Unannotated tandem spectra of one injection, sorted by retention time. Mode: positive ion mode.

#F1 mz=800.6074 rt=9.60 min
86.064 2 | 104.077 16 | 132.075 7 | 146.956 1 | 158.939 2 | 178.087 5 | 184.053 24 | 185.059 2 | 200.933 1 | 308.154 1 | 339.182 1 | 461.293 1 | 544.352 2 | 636.528 1 | 797.522 2 | 797.635 5 | 798.556 1 | 798.643 3 | 800.606 100

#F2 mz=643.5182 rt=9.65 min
95.054 5 | 126.003 5 | 262.238 83 | 263.241 22 | 264.255 16 | 265.260 5 | 280.251 36 | 334.302 8 | 500.479 95 | 501.481 42 | 502.490 20 | 503.502 6 | 518.491 100 | 519.495 42 | 520.503 21

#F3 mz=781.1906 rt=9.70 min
111.088 1 | 150.020 1 | 167.032 1 | 184.056 1 | 184.867 1 | 223.049 2 | 225.029 1 | 239.082 1 | 263.108 1 | 284.999 1 | 299.052 2 | 300.054 1 | 301.045 1 | 343.010 1 | 355.059 3 | 356.061 2 | 357.059 4 | 361.013 1 | 371.097 1 | 372.101 1 | 373.086 1 | 429.071 1 | 431.097 1 | 578.550 1 | 723.532 1 | 777.534 1 | 779.550 1 | 781.191 100

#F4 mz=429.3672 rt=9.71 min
90.946 6 | 95.055 4 | 109.069 8 | 133.074 4 | 137.070 10 | 139.050 5 | 149.071 9 | 149.108 6 | 158.945 5 | 163.090 15 | 165.068 100 | 166.071 13 | 173.114 10 | 175.090 8 | 177.071 14 | 178.071 5 | 191.087 16 | 205.103 14 | 219.120 16 | 220.124 8 | 233.141 4 | 247.156 9 | 261.169 7 | 367.181 18 | 368.181 5 | 427.203 19 | 427.290 12 | 429.372 12

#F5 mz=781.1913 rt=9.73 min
73.012 1 | 151.054 1 | 165.071 1 | 167.035 1 | 184.051 2 | 184.870 1 | 196.055 1 | 209.060 1 | 223.045 2 | 225.048 1 | 226.937 1 | 281.038 1 | 299.044 2 | 301.044 1 | 355.060 2 | 356.060 2 | 357.057 2 | 358.063 2 | 372.093 2 | 373.094 1 | 417.216 1 | 430.080 2 | 431.079 1 | 723.528 1 | 778.615 1 | 779.544 1 | 781.190 100

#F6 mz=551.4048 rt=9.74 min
127.036 3 | 184.868 4 | 321.191 3 | 323.188 7 | 355.065 3 | 494.002 4 | 548.389 3 | 549.420 3 | 551.406 100

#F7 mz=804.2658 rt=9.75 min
104.077 29 | 178.084 5 | 184.052 5 | 216.903 5 | 359.053 4 | 800.607 82 | 801.612 100 | 802.491 4 | 802.616 33

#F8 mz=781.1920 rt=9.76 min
175.125 2 | 221.097 3 | 223.047 4 | 284.802 3 | 284.994 2 | 300.041 2 | 355.061 5 | 356.062 3 | 449.349 2 | 713.499 3 | 715.500 2 | 778.557 2 | 779.516 3 | 779.564 2 | 781.191 100

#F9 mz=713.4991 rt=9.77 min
125.033 2 | 137.068 4 | 267.105 2 | 284.804 2 | 315.177 5 | 347.133 2 | 352.795 3 | 357.192 2 | 369.196 17 | 370.203 6 | 383.226 2 | 429.221 11 | 646.549 4 | 647.429 2 | 653.480 6 | 653.527 2 | 654.480 4 | 710.170 2 | 710.534 4 | 711.422 2 | 711.549 9 | 713.497 100

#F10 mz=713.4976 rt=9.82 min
107.936 4 | 169.079 2 | 184.050 3 | 297.169 5 | 331.190 3 | 369.194 21 | 370.201 5 | 371.209 4 | 387.206 8 | 429.218 7 | 429.285 3 | 652.507 3 | 653.471 5 | 710.156 5 | 710.538 4 | 711.472 3 | 711.540 34 | 713.499 100

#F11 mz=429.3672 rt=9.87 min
90.944 10 | 121.073 9 | 137.070 7 | 145.075 9 | 149.072 21 | 151.051 7 | 153.067 7 | 161.072 6 | 163.086 12 | 165.069 100 | 166.074 8 | 177.069 30 | 178.075 7 | 179.088 7 | 189.107 8 | 191.085 19 | 205.103 27 | 206.109 9 | 215.127 7 | 219.120 8 | 247.150 8 | 261.173 7 | 345.271 12 | 367.178 16 | 401.331 6 | 427.204 26 | 427.292 9 | 429.369 25

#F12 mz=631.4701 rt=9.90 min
119.054 1 | 133.075 1 | 137.035 1 | 158.942 1 | 184.870 1 | 190.880 1 | 200.931 1 | 224.055 1 | 226.936 2 | 251.109 1 | 266.985 1 | 327.133 1 | 327.216 3 | 328.221 1 | 356.060 1 | 357.058 1 | 376.238 1 | 521.304 1 | 628.446 2 | 628.537 1 | 629.473 4 | 631.470 100

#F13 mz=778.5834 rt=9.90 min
83.052 2 | 184.052 7 | 223.050 2 | 277.200 2 | 285.206 3 | 355.064 5 | 372.089 2 | 383.357 2 | 430.084 3 | 775.372 2 | 775.567 2 | 775.623 2 | 776.594 2 | 778.584 100

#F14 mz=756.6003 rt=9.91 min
124.970 5 | 147.091 5 | 158.940 6 | 181.064 5 | 184.052 26 | 259.226 11 | 276.254 100 | 277.261 23 | 294.266 12 | 300.281 23 | 338.310 5 | 366.329 11 | 396.336 19 | 397.347 5 | 419.207 6 | 437.187 12 | 558.518 26 | 559.518 18 | 560.535 10 | 576.535 15 | 657.577 5 | 689.546 8 | 738.584 7 | 739.587 5 | 753.452 6 | 753.555 23 | 754.548 17 | 754.607 9

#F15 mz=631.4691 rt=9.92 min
90.944 3 | 121.073 2 | 151.052 3 | 151.088 3 | 158.943 2 | 162.884 2 | 184.865 2 | 226.934 2 | 235.114 2 | 325.208 2 | 327.223 3 | 340.187 2 | 341.198 2 | 343.211 2 | 355.060 3 | 357.064 4 | 372.212 2 | 373.229 2 | 375.244 2 | 521.304 3 | 571.380 2 | 628.457 5 | 629.462 14 | 631.471 100

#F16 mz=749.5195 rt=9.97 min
91.007 1 | 184.052 6 | 203.033 1 | 215.125 1 | 215.164 1 | 239.221 2 | 309.231 1 | 313.260 3 | 314.264 2 | 375.279 1 | 383.366 1 | 428.362 1 | 475.320 1 | 493.273 8 | 494.276 3 | 497.305 17 | 498.311 4 | 499.313 1 | 647.510 1 | 677.245 1 | 683.326 1 | 746.556 1 | 746.644 1 | 747.593 2 | 749.520 100

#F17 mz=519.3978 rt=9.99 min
265.122 6 | 347.164 6 | 355.178 6 | 517.364 12 | 517.451 6 | 519.397 100

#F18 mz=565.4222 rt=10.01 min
90.944 5 | 163.125 5 | 184.869 5 | 226.950 5 | 264.255 9 | 281.287 16 | 282.267 32 | 283.271 9 | 299.290 7 | 310.299 55 | 311.300 14 | 323.193 5 | 327.325 14 | 338.139 5 | 563.374 8 | 565.423 100

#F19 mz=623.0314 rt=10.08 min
289.932 6 | 331.944 10 | 351.951 7 | 353.947 4 | 373.955 4 | 393.963 18 | 413.971 11 | 415.966 12 | 455.982 16 | 457.977 6 | 475.989 19 | 477.985 33 | 540.004 85 | 541.007 10 | 558.016 29 | 623.032 100

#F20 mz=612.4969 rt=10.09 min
123.017 6 | 149.064 4 | 184.872 5 | 265.094 6 | 293.125 5 | 333.196 5 | 339.187 6 | 343.207 5 | 555.416 4 | 558.019 8 | 609.336 6 | 609.401 7 | 609.445 12 | 609.672 7 | 610.462 10 | 612.498 100

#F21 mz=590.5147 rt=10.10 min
109.071 10 | 145.075 13 | 159.092 10 | 173.110 18 | 179.088 11 | 184.869 19 | 211.074 9 | 257.215 9 | 280.249 13 | 284.799 14 | 313.262 9 | 327.327 11 | 335.182 9 | 372.176 10 | 587.283 9 | 587.485 12 | 587.545 100 | 588.490 28 | 588.552 50

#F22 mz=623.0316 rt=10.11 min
289.932 6 | 291.926 4 | 331.944 9 | 351.950 7 | 353.946 4 | 373.958 4 | 393.964 20 | 413.969 12 | 415.966 11 | 455.983 18 | 457.980 6 | 475.989 19 | 477.985 35 | 478.985 4 | 540.004 83 | 541.006 9 | 558.015 26 | 623.032 100

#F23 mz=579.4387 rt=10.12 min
107.056 7 | 295.176 9 | 323.189 29 | 324.186 10 | 325.203 28 | 326.206 9 | 577.442 82 | 579.440 100

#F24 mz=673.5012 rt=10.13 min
181.060 4 | 223.074 4 | 299.132 5 | 339.182 15 | 352.314 7 | 353.302 4 | 355.177 5 | 355.215 18 | 356.211 8 | 357.194 10 | 357.231 85 | 358.235 18 | 359.238 5 | 373.179 5 | 611.470 7 | 612.475 4 | 613.482 100 | 614.479 42 | 615.485 11 | 670.536 4 | 671.494 11 | 671.547 4 | 671.589 8 | 673.501 57

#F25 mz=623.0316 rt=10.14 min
269.923 4 | 289.930 6 | 290.916 4 | 329.950 4 | 331.943 11 | 351.951 8 | 353.947 5 | 393.964 21 | 395.960 4 | 413.970 12 | 415.966 13 | 455.982 19 | 457.979 6 | 475.990 18 | 477.985 34 | 478.985 4 | 540.004 86 | 541.007 9 | 558.015 29 | 623.032 100

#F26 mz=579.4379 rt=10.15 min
295.178 7 | 323.190 20 | 324.192 6 | 325.202 13 | 577.443 100 | 579.439 60

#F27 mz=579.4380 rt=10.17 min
95.053 3 | 295.177 9 | 323.188 36 | 324.188 8 | 325.201 9 | 326.208 4 | 576.498 7 | 577.442 67 | 579.437 100

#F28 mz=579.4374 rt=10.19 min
109.035 1 | 109.074 1 | 123.015 1 | 133.074 1 | 135.090 1 | 145.076 1 | 147.096 1 | 159.091 1 | 161.114 1 | 178.074 1 | 262.253 1 | 295.094 1 | 295.176 2 | 298.337 1 | 321.125 1 | 321.172 2 | 323.188 14 | 324.201 2 | 325.197 3 | 576.494 5 | 577.442 11 | 577.497 4 | 579.436 100

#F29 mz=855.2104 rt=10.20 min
223.049 1 | 224.048 1 | 281.039 1 | 283.039 1 | 284.996 1 | 297.068 1 | 299.051 1 | 300.048 1 | 301.048 1 | 343.004 1 | 355.061 3 | 356.059 3 | 357.062 2 | 358.055 1 | 359.016 2 | 361.015 1 | 371.094 2 | 372.089 1 | 373.089 1 | 429.086 1 | 431.081 1 | 446.109 1 | 447.109 1 | 448.107 1 | 667.605 1 | 852.723 1 | 853.608 1 | 855.211 100

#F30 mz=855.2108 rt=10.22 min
223.045 2 | 266.985 1 | 281.038 1 | 284.997 1 | 286.996 2 | 297.108 1 | 299.053 2 | 342.007 1 | 355.060 5 | 356.059 3 | 357.061 5 | 359.022 1 | 360.019 1 | 361.017 1 | 371.093 3 | 372.094 2 | 373.087 1 | 374.091 1 | 383.208 1 | 429.085 2 | 430.084 1 | 431.081 1 | 447.103 1 | 579.431 1 | 667.603 1 | 852.670 1 | 853.620 1 | 855.211 100

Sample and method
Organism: Sarcophyton glaucum
Mass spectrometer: maXis
Study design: Extracts of soft corals collected around an island in Indonesia were profiled by LC-MS/MS for molecular networking of diterpenoids such as cembranes. Samples are individual coral colonies plus reference samples, with no experimental intervention.
Extract: dichloromethane-methanol (1:1)
Material: soft coral, dried
Method: C18 reverse phase, ESI positive, maXis
Setting: marine, 5-30 m depth
Study: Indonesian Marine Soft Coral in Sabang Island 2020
